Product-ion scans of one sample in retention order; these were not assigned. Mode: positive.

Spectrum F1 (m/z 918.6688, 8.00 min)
110.072   74%; 120.082   71%; 129.102   78%; 136.076   92%; 159.090   44%; 171.111   46%; 183.149   43%; 204.134   41%; 244.092   100%; 293.117   48%;
326.174   46%; 330.123   43%; 525.256   53%; 794.397   42%

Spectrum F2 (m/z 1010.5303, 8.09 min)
102.059   29%; 120.082   100%; 129.103   56%; 136.075   70%; 183.150   47%; 185.127   31%; 201.118   34%; 240.131   33%; 244.090   35%; 259.102   30%;
278.112   29%; 314.113   43%; 326.168   40%; 1008.167   36%

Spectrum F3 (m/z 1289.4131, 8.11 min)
129.101   37%; 200.102   29%; 225.125   44%; 255.096   100%; 273.107   79%; 354.158   36%; 358.198   32%; 386.192   90%; 387.190   29%; 515.229   30%;
598.269   53%; 616.286   39%; 669.315   32%; 1043.056   30%

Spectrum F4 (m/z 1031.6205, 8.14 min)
120.082   99%; 129.101   31%; 173.093   27%; 219.146   32%; 235.106   26%; 255.097   100%; 273.108   50%; 302.141   33%; 364.146   48%; 386.194   66%;
387.200   26%; 515.232   39%; 669.306   49%; 969.517   32%

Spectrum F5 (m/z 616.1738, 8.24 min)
201.123   3%; 257.918   3%; 344.016   3%; 498.150   6%; 499.159   3%; 543.146   3%; 544.161   4%; 555.159   6%; 556.169   3%; 557.163   49%;
558.163   22%; 559.170   9%; 614.177   5%; 616.173   100%

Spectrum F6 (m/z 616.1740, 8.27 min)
181.096   3%; 210.107   3%; 374.342   3%; 496.136   3%; 498.146   4%; 499.139   4%; 555.172   6%; 556.159   3%; 557.159   61%; 558.163   18%;
559.165   5%; 614.116   3%; 614.179   9%; 616.174   100%

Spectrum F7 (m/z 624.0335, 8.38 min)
477.988   5%; 540.005   13%; 558.015   4%; 622.029   100%

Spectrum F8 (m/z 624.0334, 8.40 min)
477.989   6%; 540.004   12%; 558.013   6%; 622.029   100%

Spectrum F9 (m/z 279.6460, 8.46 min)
104.105   25%; 112.992   40%; 118.923   27%; 125.002   75%; 135.923   25%; 136.930   100%; 149.030   26%; 154.944   22%; 162.946   66%; 166.063   29%;
180.955   39%; 184.074   100%; 192.960   38%; 210.966   29%

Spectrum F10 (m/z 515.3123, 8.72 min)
104.108   41%; 146.982   24%; 162.947   9%; 184.073   10%; 240.098   5%; 313.271   26%; 459.246   100%; 460.250   9%; 478.328   10%; 515.306   7%

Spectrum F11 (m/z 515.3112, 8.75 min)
104.107   41%; 146.981   19%; 162.944   7%; 184.073   11%; 313.272   42%; 415.214   4%; 449.196   8%; 459.245   100%; 460.249   7%; 478.326   9%;
479.329   4%

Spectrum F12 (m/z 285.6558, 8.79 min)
104.107   29%; 112.988   29%; 118.921   20%; 125.000   18%; 135.921   19%; 136.931   100%; 154.942   52%; 162.946   33%; 180.962   21%; 184.074   54%;
192.957   34%; 198.969   21%; 210.968   43%; 216.974   19%

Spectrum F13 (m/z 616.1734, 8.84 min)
104.108   12%; 199.971   13%; 226.009   12%; 263.029   12%; 286.148   12%; 337.097   13%; 438.295   19%; 483.503   13%; 526.678   12%; 557.157   49%;
558.162   36%; 600.178   14%; 614.172   16%; 616.174   100%

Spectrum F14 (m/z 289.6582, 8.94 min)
104.108   47%; 112.989   29%; 118.917   31%; 124.998   34%; 130.022   27%; 136.929   60%; 181.027   33%; 184.071   100%; 198.950   27%; 231.925   46%;
240.098   26%; 252.960   25%; 256.022   35%; 272.993   28%

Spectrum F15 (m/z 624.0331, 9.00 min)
477.987   5%; 540.004   15%; 558.017   5%; 622.028   100%

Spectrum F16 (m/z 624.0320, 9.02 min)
475.993   4%; 477.986   6%; 540.004   12%; 558.015   5%; 622.029   100%; 624.028   4%

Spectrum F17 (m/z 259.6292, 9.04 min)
102.930   10%; 117.961   12%; 118.919   51%; 136.931   100%; 138.102   10%; 154.939   45%; 174.947   15%; 192.958   18%; 196.949   12%; 201.143   12%;
210.971   12%; 225.884   13%; 228.985   12%; 249.858   11%

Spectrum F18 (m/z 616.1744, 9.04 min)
175.009   12%; 240.010   11%; 252.109   10%; 283.031   10%; 360.956   10%; 371.333   11%; 446.003   11%; 451.205   15%; 467.899   10%; 524.214   11%;
555.167   16%; 557.160   39%; 558.162   26%; 616.172   100%

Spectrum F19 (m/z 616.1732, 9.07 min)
161.966   12%; 200.010   10%; 240.114   10%; 334.777   11%; 368.126   9%; 400.446   10%; 408.178   11%; 417.202   13%; 477.976   12%; 502.245   12%;
557.156   46%; 558.160   22%; 568.193   11%; 616.177   100%

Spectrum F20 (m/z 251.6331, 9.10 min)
101.953   8%; 102.924   16%; 105.073   7%; 118.920   47%; 136.931   100%; 145.014   8%; 154.942   29%; 156.091   8%; 156.940   8%; 160.972   8%;
162.012   8%; 164.997   8%; 172.952   14%; 193.962   10%

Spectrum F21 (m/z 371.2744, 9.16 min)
104.108   13%; 149.014   12%; 158.036   12%; 198.023   12%; 224.919   13%; 225.131   12%; 247.943   15%; 269.943   14%; 271.928   16%; 272.042   13%;
284.068   12%; 300.056   13%; 354.126   13%; 371.275   100%

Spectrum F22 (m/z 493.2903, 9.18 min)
104.107   18%; 124.998   13%; 166.064   5%; 184.073   100%; 258.109   5%; 313.271   10%; 478.328   7%

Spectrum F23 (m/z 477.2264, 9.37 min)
149.129   13%; 155.019   12%; 165.168   12%; 198.053   12%; 210.966   15%; 247.246   12%; 308.291   15%; 319.871   14%; 339.286   100%; 341.304   25%;
368.077   13%; 414.110   11%; 475.371   11%; 477.229   29%

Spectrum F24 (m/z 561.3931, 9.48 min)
157.090   10%; 224.009   6%; 256.014   6%; 260.980   8%; 329.099   7%; 360.242   7%; 375.040   7%; 375.884   7%; 404.199   7%; 427.007   6%;
458.550   7%; 491.173   7%; 534.241   11%; 561.392   100%

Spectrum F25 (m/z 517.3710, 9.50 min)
104.109   12%; 184.076   8%; 204.007   8%; 237.007   8%; 251.957   8%; 256.004   7%; 273.847   7%; 315.964   8%; 352.843   7%; 380.280   7%;
436.859   8%; 477.241   9%; 493.806   8%; 517.368   100%

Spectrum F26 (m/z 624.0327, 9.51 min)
477.989   5%; 540.005   12%; 558.017   5%; 622.029   100%

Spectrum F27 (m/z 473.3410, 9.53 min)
144.030   8%; 207.072   8%; 220.000   10%; 259.077   10%; 264.979   9%; 295.971   8%; 310.070   8%; 319.224   8%; 340.416   9%; 354.111   8%;
380.105   8%; 387.177   8%; 461.190   9%; 473.344   100%

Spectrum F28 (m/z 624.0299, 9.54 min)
477.988   5%; 540.006   12%; 558.015   5%; 622.029   100%

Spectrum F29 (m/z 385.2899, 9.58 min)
104.105   11%; 145.014   11%; 161.974   11%; 181.008   10%; 195.123   13%; 201.014   13%; 233.077   12%; 233.962   12%; 278.112   11%; 282.983   14%;
321.225   10%; 359.970   10%; 382.278   11%; 385.289   100%

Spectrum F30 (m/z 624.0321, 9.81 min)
477.989   5%; 540.005   13%; 622.029   100%

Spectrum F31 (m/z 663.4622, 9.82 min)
131.068   11%; 183.113   14%; 187.068   11%; 353.247   11%; 377.255   13%; 432.113   12%; 443.397   12%; 475.806   11%; 494.913   12%; 504.169   11%;
540.014   11%; 622.027   100%; 623.049   19%; 663.460   75%

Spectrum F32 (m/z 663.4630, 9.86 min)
111.076   12%; 133.067   11%; 184.082   11%; 187.147   11%; 280.134   11%; 366.189   11%; 476.002   12%; 486.370   11%; 520.953   12%; 528.301   11%;
540.001   11%; 622.030   79%; 660.767   13%; 663.466   100%

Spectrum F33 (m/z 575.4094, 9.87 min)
104.109   9%; 107.969   8%; 186.916   8%; 201.028   9%; 273.979   8%; 313.277   8%; 332.066   10%; 369.870   8%; 383.828   10%; 449.457   8%;
526.651   8%; 538.639   8%; 542.169   8%; 575.412   100%

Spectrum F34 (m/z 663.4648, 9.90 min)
184.070   22%; 212.091   8%; 327.178   8%; 382.799   8%; 388.937   8%; 448.820   8%; 475.984   9%; 478.889   8%; 496.774   9%; 501.220   8%;
540.003   16%; 558.025   9%; 622.028   81%; 663.464   100%

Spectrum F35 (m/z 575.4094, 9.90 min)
184.071   12%; 264.124   8%; 273.018   7%; 314.272   7%; 328.204   8%; 331.754   7%; 344.921   7%; 373.183   9%; 395.828   7%; 415.135   7%;
415.987   7%; 473.699   7%; 502.004   7%; 575.410   100%

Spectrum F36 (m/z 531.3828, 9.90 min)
118.923   7%; 136.947   8%; 150.944   12%; 168.965   8%; 176.995   7%; 206.940   7%; 206.968   8%; 252.957   7%; 257.098   7%; 371.859   7%;
394.396   8%; 420.983   8%; 471.898   8%; 531.385   100%

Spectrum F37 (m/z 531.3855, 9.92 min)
150.943   9%; 265.919   9%; 302.104   9%; 304.144   10%; 349.029   9%; 394.001   11%; 398.156   13%; 401.989   9%; 405.821   9%; 412.778   9%;
467.292   13%; 488.311   10%; 515.403   9%; 531.384   100%

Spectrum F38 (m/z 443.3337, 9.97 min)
179.959   8%; 226.848   8%; 232.922   9%; 271.121   8%; 272.335   9%; 273.759   8%; 288.240   8%; 306.778   8%; 341.790   7%; 343.205   8%;
347.365   10%; 350.969   9%; 397.168   8%; 443.331   100%

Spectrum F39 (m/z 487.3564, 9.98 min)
150.940   11%; 168.954   7%; 177.000   7%; 206.969   7%; 243.004   8%; 299.071   7%; 339.221   8%; 348.995   7%; 350.943   7%; 401.164   12%;
445.262   7%; 457.194   8%; 475.218   8%; 487.358   100%

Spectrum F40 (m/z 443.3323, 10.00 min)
139.860   7%; 162.971   7%; 229.910   8%; 232.928   9%; 243.920   8%; 256.951   9%; 269.867   10%; 307.810   7%; 331.225   9%; 349.163   8%;
358.247   9%; 403.199   9%; 417.307   8%; 443.331   100%

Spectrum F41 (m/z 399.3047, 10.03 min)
98.962   20%; 115.962   32%; 116.968   15%; 117.959   38%; 131.973   19%; 133.967   12%; 166.955   12%; 247.932   13%; 267.945   12%; 290.931   16%;
327.986   14%; 373.961   12%; 375.955   19%; 399.305   100%

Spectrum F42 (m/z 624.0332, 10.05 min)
477.989   6%; 540.005   15%; 558.014   6%; 622.029   100%

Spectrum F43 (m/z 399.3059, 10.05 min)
115.964   38%; 117.958   41%; 119.954   16%; 126.970   13%; 271.926   10%; 287.948   10%; 309.968   16%; 311.933   11%; 328.987   11%; 331.951   12%;
332.931   14%; 358.793   11%; 375.969   12%; 399.305   100%

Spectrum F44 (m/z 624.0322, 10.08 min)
477.987   6%; 540.006   15%; 558.014   4%; 622.029   100%

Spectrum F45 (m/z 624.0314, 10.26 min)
477.987   5%; 540.004   15%; 558.016   7%; 622.029   100%

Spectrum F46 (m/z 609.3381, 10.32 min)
109.097   6%; 110.072   6%; 371.403   6%; 376.989   6%; 382.741   6%; 401.156   6%; 419.233   7%; 425.457   6%; 453.220   6%; 458.719   6%;
600.827   6%; 604.281   6%; 607.063   8%; 609.335   100%

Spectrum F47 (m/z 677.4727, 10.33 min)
140.086   11%; 174.907   10%; 184.074   31%; 185.062   10%; 317.927   10%; 337.225   10%; 353.179   10%; 418.947   11%; 421.931   11%; 435.317   12%;
454.432   10%; 468.140   15%; 503.044   10%; 677.481   100%

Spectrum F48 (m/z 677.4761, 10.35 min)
166.090   14%; 185.165   14%; 239.107   14%; 241.115   14%; 397.858   15%; 410.243   17%; 450.736   15%; 508.895   16%; 515.457   16%; 533.786   15%;
558.034   18%; 622.033   22%; 671.631   17%; 677.478   100%

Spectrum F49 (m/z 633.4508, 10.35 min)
131.077   10%; 135.090   10%; 166.052   10%; 333.130   12%; 357.324   11%; 385.835   10%; 402.345   14%; 406.852   13%; 424.399   15%; 438.850   12%;
483.184   11%; 498.661   11%; 626.785   12%; 633.451   100%

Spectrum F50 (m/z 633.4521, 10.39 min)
97.026   6%; 154.004   6%; 155.140   6%; 184.070   7%; 206.070   9%; 287.065   8%; 311.740   7%; 323.988   8%; 359.393   6%; 387.310   6%;
413.114   6%; 471.155   7%; 517.171   8%; 633.450   100%

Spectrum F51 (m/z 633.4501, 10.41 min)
163.029   6%; 179.066   6%; 254.148   6%; 256.170   5%; 321.097   5%; 407.932   7%; 444.978   7%; 449.031   6%; 467.167   6%; 484.817   6%;
506.733   7%; 611.823   7%; 622.057   6%; 633.450   100%

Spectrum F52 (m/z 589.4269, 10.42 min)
101.080   6%; 187.150   5%; 274.859   6%; 323.111   6%; 330.787   8%; 376.012   6%; 382.332   6%; 427.904   7%; 451.188   6%; 515.114   5%;
543.778   5%; 564.631   5%; 570.429   6%; 589.427   100%

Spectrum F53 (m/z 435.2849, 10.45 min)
94.870   13%; 95.086   21%; 113.001   60%; 139.016   11%; 169.026   100%; 173.019   12%; 184.989   14%; 211.031   11%; 221.144   13%; 243.948   12%;
257.800   11%; 296.207   11%; 336.195   11%; 382.873   11%

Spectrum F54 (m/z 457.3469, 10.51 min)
112.998   12%; 133.932   10%; 137.897   10%; 192.944   10%; 213.004   10%; 252.893   9%; 313.205   17%; 346.809   9%; 371.901   9%; 393.953   9%;
400.960   9%; 418.092   9%; 452.737   10%; 457.346   100%

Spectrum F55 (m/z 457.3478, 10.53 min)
130.968   8%; 136.059   7%; 169.020   21%; 179.138   7%; 184.073   8%; 261.118   7%; 298.936   8%; 313.193   8%; 332.781   8%; 362.338   8%;
380.082   9%; 403.227   8%; 432.092   8%; 457.349   100%

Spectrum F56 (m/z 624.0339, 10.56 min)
477.988   5%; 540.003   15%; 558.017   5%; 622.028   100%

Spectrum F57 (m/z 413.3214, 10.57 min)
113.004   10%; 129.915   10%; 216.917   12%; 231.854   10%; 237.114   10%; 252.783   11%; 275.840   11%; 301.129   12%; 330.210   12%; 355.207   11%;
375.178   10%; 407.061   10%; 411.381   11%; 413.319   100%

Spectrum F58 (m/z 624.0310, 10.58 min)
477.989   7%; 540.004   13%; 558.016   6%; 622.029   100%

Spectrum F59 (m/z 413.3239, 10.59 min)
113.006   8%; 113.979   8%; 158.991   8%; 178.967   10%; 199.029   8%; 202.107   8%; 239.942   10%; 248.915   9%; 251.256   8%; 278.979   8%;
279.894   8%; 375.224   8%; 411.247   8%; 413.322   100%

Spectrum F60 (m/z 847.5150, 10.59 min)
113.110   10%; 246.116   10%; 398.231   10%; 429.288   9%; 462.854   9%; 518.780   10%; 603.312   12%; 620.310   10%; 649.899   10%; 714.356   9%;
729.402   9%; 740.360   9%; 844.526   9%; 847.513   100%

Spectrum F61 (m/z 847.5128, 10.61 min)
143.127   13%; 157.067   13%; 175.065   12%; 184.075   18%; 234.120   12%; 342.184   12%; 414.158   14%; 421.240   13%; 509.425   12%; 557.353   14%;
644.350   12%; 750.723   14%; 841.792   13%; 847.515   100%

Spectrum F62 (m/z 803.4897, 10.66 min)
136.075   10%; 156.079   10%; 187.150   10%; 265.164   10%; 465.268   10%; 497.288   10%; 509.892   11%; 532.251   10%; 549.184   10%; 559.596   11%;
607.877   10%; 622.165   10%; 655.003   13%; 803.485   100%

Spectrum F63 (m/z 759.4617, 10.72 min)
184.070   14%; 270.125   6%; 284.142   8%; 290.155   6%; 463.210   7%; 488.518   7%; 518.280   6%; 528.978   7%; 531.476   6%; 537.808   7%;
577.830   6%; 598.142   7%; 713.755   7%; 759.463   100%

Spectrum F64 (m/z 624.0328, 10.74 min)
393.969   5%; 475.992   4%; 477.989   6%; 540.005   14%; 558.016   5%; 622.029   100%

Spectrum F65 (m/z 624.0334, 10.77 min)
477.989   6%; 540.005   12%; 558.015   5%; 622.029   100%

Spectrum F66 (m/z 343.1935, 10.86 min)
97.967   5%; 105.002   7%; 129.065   6%; 137.010   4%; 153.023   7%; 159.112   4%; 161.136   5%; 171.034   4%; 189.042   5%; 211.069   5%;
250.094   4%; 261.120   4%; 268.887   5%; 343.193   100%

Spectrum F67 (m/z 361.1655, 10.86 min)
122.975   55%; 140.984   85%; 151.004   42%; 154.959   63%; 168.978   56%; 172.986   36%; 176.984   44%; 178.996   42%; 179.038   37%; 181.018   37%;
182.998   47%; 185.009   100%; 191.004   65%; 223.024   37%

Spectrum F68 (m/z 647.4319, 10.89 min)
327.215   7%; 343.193   100%; 344.195   23%; 345.199   8%; 361.202   21%; 362.205   5%

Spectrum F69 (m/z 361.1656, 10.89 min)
130.998   59%; 151.004   39%; 152.996   58%; 153.018   40%; 157.016   40%; 169.008   38%; 170.995   71%; 182.993   41%; 185.010   100%; 191.037   43%;
205.054   41%; 209.006   42%; 211.024   75%; 223.026   42%

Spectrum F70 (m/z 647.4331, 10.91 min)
327.211   7%; 343.193   100%; 344.196   20%; 361.205   24%; 362.205   7%; 367.193   5%

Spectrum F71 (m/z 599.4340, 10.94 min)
299.126   8%; 301.036   8%; 319.193   92%; 320.200   22%; 336.195   9%; 337.204   100%; 338.206   28%; 339.277   10%; 341.296   10%; 343.194   11%;
355.213   8%; 356.211   11%; 357.227   8%; 491.179   8%

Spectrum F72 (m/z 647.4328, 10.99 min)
161.138   5%; 169.014   7%; 208.069   6%; 337.203   6%; 343.192   100%; 344.198   28%; 345.196   8%; 359.016   7%; 361.202   23%; 362.201   7%;
367.193   10%; 461.994   5%; 518.335   6%; 629.448   10%

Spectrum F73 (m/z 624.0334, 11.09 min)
477.988   6%; 540.006   16%; 558.014   5%; 622.029   100%

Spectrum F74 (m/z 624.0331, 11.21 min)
477.989   5%; 540.006   15%; 558.015   5%; 622.030   100%

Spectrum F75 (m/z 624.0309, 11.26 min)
393.970   4%; 475.992   5%; 477.989   6%; 540.004   13%; 558.017   5%; 622.028   100%

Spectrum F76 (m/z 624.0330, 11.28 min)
477.988   5%; 540.004   16%; 558.017   5%; 622.029   100%

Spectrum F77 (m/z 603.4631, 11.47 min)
319.194   12%; 321.208   72%; 322.214   15%; 337.203   13%; 339.219   100%; 340.222   23%; 341.225   7%; 357.230   20%; 358.240   6%

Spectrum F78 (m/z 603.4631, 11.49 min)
319.192   4%; 321.208   68%; 322.211   13%; 337.204   7%; 339.219   100%; 340.222   26%; 341.229   6%; 357.229   24%; 358.234   5%

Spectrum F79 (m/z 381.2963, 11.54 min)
153.000   30%; 153.019   43%; 157.016   37%; 170.995   75%; 174.990   35%; 181.053   30%; 184.987   50%; 185.010   100%; 187.009   37%; 189.005   43%;
199.000   27%; 199.027   56%; 213.042   45%; 339.182   32%

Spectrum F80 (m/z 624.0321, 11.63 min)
393.971   4%; 477.989   5%; 540.004   14%; 558.014   5%; 622.029   100%

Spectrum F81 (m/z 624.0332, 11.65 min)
393.970   5%; 477.988   6%; 540.005   14%; 558.016   5%; 622.028   100%

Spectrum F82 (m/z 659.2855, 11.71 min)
120.085   8%; 147.118   9%; 175.133   7%; 209.107   8%; 235.878   7%; 369.208   8%; 373.081   8%; 439.275   8%; 506.496   8%; 512.390   8%;
587.197   8%; 616.171   10%; 617.185   12%; 659.289   100%

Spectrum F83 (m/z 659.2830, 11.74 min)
163.906   8%; 251.080   7%; 267.086   6%; 285.963   6%; 345.413   6%; 422.168   7%; 470.879   8%; 474.877   7%; 520.399   7%; 561.378   7%;
581.237   7%; 583.266   10%; 616.166   10%; 659.290   100%

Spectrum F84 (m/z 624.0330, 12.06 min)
475.992   4%; 477.986   6%; 540.004   14%; 558.017   6%; 622.029   100%

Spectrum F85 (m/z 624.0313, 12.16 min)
393.968   4%; 477.988   7%; 540.006   15%; 558.016   5%; 622.029   100%

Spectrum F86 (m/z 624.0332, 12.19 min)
475.990   5%; 477.990   6%; 540.006   17%; 558.016   7%; 622.029   100%

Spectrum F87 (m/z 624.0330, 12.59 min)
393.969   6%; 475.990   5%; 477.989   7%; 540.005   15%; 558.018   7%; 622.029   100%

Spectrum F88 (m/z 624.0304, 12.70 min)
477.989   5%; 540.006   12%; 558.017   4%; 622.029   100%

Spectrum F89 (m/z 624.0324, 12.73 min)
393.970   4%; 475.992   5%; 477.987   5%; 540.006   13%; 558.015   5%; 622.028   100%

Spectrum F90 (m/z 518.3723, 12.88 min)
121.026   6%; 164.981   6%; 192.945   6%; 233.180   6%; 249.064   8%; 305.129   70%; 324.996   7%; 361.191   100%; 362.195   30%; 417.251   49%;
418.261   27%; 418.312   6%; 473.315   18%; 515.371   8%

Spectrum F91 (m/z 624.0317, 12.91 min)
477.986   7%; 540.004   16%; 558.013   5%; 622.028   100%

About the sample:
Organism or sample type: Homo sapiens
Acquired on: maXis
Study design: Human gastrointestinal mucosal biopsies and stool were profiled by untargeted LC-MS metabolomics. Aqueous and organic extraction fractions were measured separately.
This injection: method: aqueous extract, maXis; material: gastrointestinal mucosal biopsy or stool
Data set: Human dataset
